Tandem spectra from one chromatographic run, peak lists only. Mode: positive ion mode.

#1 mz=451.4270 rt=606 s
data = [
    (189.0159, 3),
    (301.1418, 4),
    (388.9872, 3),
    (413.2654, 100),
    (414.2715, 10)
]

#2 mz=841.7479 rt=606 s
data = [
    (226.9487, 19),
    (413.2657, 100),
    (414.2705, 43),
    (415.2722, 12),
    (430.9135, 15),
    (431.2690, 12),
    (451.3710, 77),
    (452.3788, 22),
    (453.3719, 11),
    (566.8848, 15)
]

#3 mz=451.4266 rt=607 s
data = [
    (132.1650, 6),
    (232.1289, 6),
    (301.1399, 8),
    (337.8578, 5),
    (340.1328, 5),
    (383.1585, 4),
    (412.8167, 4),
    (413.2640, 100),
    (413.3202, 5),
    (414.2700, 18)
]

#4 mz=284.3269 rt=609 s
data = [
    (95.0852, 68),
    (115.9448, 72),
    (182.0902, 78),
    (208.9664, 77),
    (216.8056, 75),
    (219.9893, 100),
    (224.2365, 68),
    (238.0029, 81),
    (268.8607, 75),
    (280.9441, 70)
]

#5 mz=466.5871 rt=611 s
data = [
    (226.9538, 100),
    (227.0671, 47),
    (259.9156, 60),
    (307.2178, 57),
    (385.1673, 51),
    (391.3067, 57),
    (399.9818, 54),
    (427.3056, 67),
    (451.3136, 69),
    (463.7798, 56)
]

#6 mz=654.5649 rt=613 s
data = [
    (158.9619, 48),
    (226.9507, 61),
    (263.1234, 81),
    (266.1084, 40),
    (368.3917, 48),
    (447.9064, 41),
    (559.2818, 45),
    (634.6685, 46),
    (651.3128, 100),
    (652.6623, 45)
]

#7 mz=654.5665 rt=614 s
data = [
    (158.9702, 74),
    (227.9480, 75),
    (263.1288, 74),
    (284.3010, 60),
    (382.2512, 57),
    (605.4189, 58),
    (634.6456, 100),
    (651.3243, 49),
    (652.3235, 50),
    (652.6664, 70)
]

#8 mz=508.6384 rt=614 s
data = [
    (95.0458, 52),
    (230.9553, 62),
    (255.1779, 51),
    (270.3155, 75),
    (371.8218, 52),
    (413.2645, 100),
    (468.2936, 77),
    (485.1709, 58),
    (492.5689, 56),
    (506.5924, 77)
]

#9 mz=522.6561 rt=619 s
data = [
    (184.8905, 54),
    (320.8676, 56),
    (388.8490, 61),
    (407.8408, 59),
    (413.2626, 60),
    (451.3963, 54),
    (456.8432, 76),
    (489.5132, 59),
    (500.9724, 57),
    (520.5836, 100)
]

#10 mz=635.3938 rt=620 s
data = [
    (158.9632, 40),
    (226.9502, 100),
    (362.9270, 38),
    (430.9147, 56),
    (460.2191, 25),
    (462.2323, 25),
    (498.8956, 29),
    (561.2792, 68),
    (562.2916, 24),
    (633.4200, 21)
]

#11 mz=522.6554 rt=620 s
data = [
    (169.1227, 32),
    (184.8868, 100),
    (302.1784, 35),
    (405.3921, 29),
    (413.1972, 35),
    (414.2657, 33),
    (437.2464, 30),
    (454.3565, 42),
    (464.5109, 30),
    (520.5742, 46)
]

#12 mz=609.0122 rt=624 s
data = [
    (108.0558, 64),
    (158.9582, 92),
    (272.6979, 67),
    (336.9197, 100),
    (404.9151, 67),
    (430.9075, 80),
    (472.8997, 76),
    (574.8042, 82),
    (591.0071, 68),
    (606.3912, 69)
]

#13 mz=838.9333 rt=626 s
data = [
    (158.9602, 12),
    (216.9263, 11),
    (226.9500, 100),
    (276.1265, 10),
    (362.9231, 14),
    (413.2635, 17),
    (430.9128, 20),
    (566.8912, 22),
    (702.8608, 19),
    (770.8533, 24)
]

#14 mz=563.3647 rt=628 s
data = [
    (226.9504, 100),
    (362.9280, 32),
    (430.9183, 30),
    (433.2073, 29),
    (434.2404, 29),
    (435.2492, 65),
    (447.2174, 41),
    (447.2472, 28),
    (461.2385, 29),
    (535.3000, 32)
]

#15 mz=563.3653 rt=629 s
data = [
    (226.9487, 84),
    (362.9245, 69),
    (430.9104, 87),
    (435.2539, 62),
    (447.2171, 73),
    (461.2335, 71),
    (534.2644, 49),
    (535.2692, 100),
    (535.3057, 95),
    (536.2809, 59)
]

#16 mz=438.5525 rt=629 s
data = [
    (177.0965, 30),
    (184.8883, 36),
    (191.9068, 33),
    (242.2814, 29),
    (270.3086, 30),
    (301.1801, 35),
    (306.0790, 31),
    (313.1968, 30),
    (371.1629, 100),
    (399.1910, 34)
]

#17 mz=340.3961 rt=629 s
data = [
    (248.7881, 45),
    (259.8744, 43),
    (272.9878, 43),
    (298.3415, 52),
    (321.3141, 100),
    (338.1038, 43),
    (338.3329, 50)
]

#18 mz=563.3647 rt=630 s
data = [
    (158.9617, 46),
    (226.9503, 72),
    (294.9398, 38),
    (362.9249, 100),
    (430.9140, 57),
    (435.2506, 67),
    (447.2155, 72),
    (461.2314, 42),
    (535.2778, 77),
    (535.3007, 52)
]

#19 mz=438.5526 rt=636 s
data = [
    (127.1494, 38),
    (195.9966, 46),
    (214.2530, 69),
    (242.2781, 100),
    (256.0809, 41),
    (352.2799, 41),
    (371.1617, 54),
    (373.2690, 38),
    (400.1972, 43),
    (406.2209, 76)
]

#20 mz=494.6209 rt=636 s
data = [
    (226.9509, 100),
    (270.3132, 21),
    (305.8282, 14),
    (307.1798, 16),
    (307.3159, 14),
    (339.7300, 16),
    (362.8293, 16),
    (453.3058, 16),
    (460.2756, 16),
    (488.3878, 16)
]

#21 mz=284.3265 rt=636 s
data = [
    (93.0658, 100),
    (95.0825, 100),
    (111.0801, 74),
    (216.9203, 92),
    (234.9023, 79),
    (240.2323, 77),
    (244.8773, 81),
    (266.2153, 87),
    (266.2867, 94)
]

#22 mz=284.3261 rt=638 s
data = [
    (72.9345, 77),
    (192.8756, 73),
    (195.1285, 92),
    (202.8637, 77),
    (225.2362, 92),
    (255.1806, 77),
    (261.8925, 75),
    (263.8969, 85),
    (267.3073, 98),
    (270.7044, 100)
]

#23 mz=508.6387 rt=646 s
data = [
    (226.9520, 84),
    (306.8973, 57),
    (371.1078, 53),
    (371.1603, 58),
    (439.1502, 100),
    (441.2949, 94),
    (444.8350, 53),
    (474.3160, 56),
    (506.3362, 70),
    (506.5659, 62)
]

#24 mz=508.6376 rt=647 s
data = [
    (135.0052, 34),
    (226.9495, 100),
    (256.2956, 37),
    (282.3234, 41),
    (371.1590, 57),
    (379.9214, 41),
    (393.6758, 37),
    (439.1438, 47),
    (441.3025, 36),
    (506.5536, 51)
]

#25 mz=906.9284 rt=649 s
data = [
    (158.9625, 18),
    (226.9493, 100),
    (243.9404, 15),
    (362.9274, 32),
    (430.9123, 24),
    (498.8976, 22),
    (566.8874, 19),
    (636.8753, 15),
    (702.8582, 16),
    (770.8521, 22)
]

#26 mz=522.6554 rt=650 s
data = [
    (184.8891, 29),
    (226.9502, 90),
    (271.3241, 31),
    (301.1733, 31),
    (320.8640, 61),
    (388.8517, 50),
    (453.1623, 32),
    (456.8342, 29),
    (520.5500, 61),
    (520.5818, 100)
]

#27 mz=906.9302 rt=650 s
data = [
    (226.9511, 100),
    (294.9389, 13),
    (362.9273, 21),
    (430.9107, 13),
    (498.9030, 13),
    (634.8752, 15),
    (702.8735, 23),
    (770.8616, 23),
    (903.5568, 14),
    (904.5491, 13)
]

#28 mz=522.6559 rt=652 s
data = [
    (184.8886, 71),
    (214.1578, 51),
    (226.9495, 39),
    (263.1219, 39),
    (298.3503, 38),
    (320.8630, 100),
    (479.4521, 41),
    (482.8694, 40),
    (520.5789, 99),
    (520.6352, 39)
]

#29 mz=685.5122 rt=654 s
data = [
    (226.9511, 93),
    (336.9301, 46),
    (430.9117, 81),
    (431.9221, 44),
    (498.8969, 55),
    (547.1065, 43),
    (650.4076, 41),
    (683.4288, 100),
    (683.8665, 41),
    (683.9861, 53)
]

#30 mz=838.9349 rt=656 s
data = [
    (158.9611, 22),
    (226.9506, 100),
    (362.9245, 29),
    (430.9134, 52),
    (431.9164, 21),
    (498.9140, 14),
    (566.8903, 47),
    (634.8744, 40),
    (702.8613, 75),
    (770.8587, 30)
]

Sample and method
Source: Cyanobacteria
MS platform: maXis
Study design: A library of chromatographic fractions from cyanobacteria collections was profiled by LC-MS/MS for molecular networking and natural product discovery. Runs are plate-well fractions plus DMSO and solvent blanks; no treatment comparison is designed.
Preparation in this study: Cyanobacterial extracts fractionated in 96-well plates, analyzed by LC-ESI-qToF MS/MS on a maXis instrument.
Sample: method: LC-ESI-qToF MS/MS, maXis
Title: Cyanobacteria
Repository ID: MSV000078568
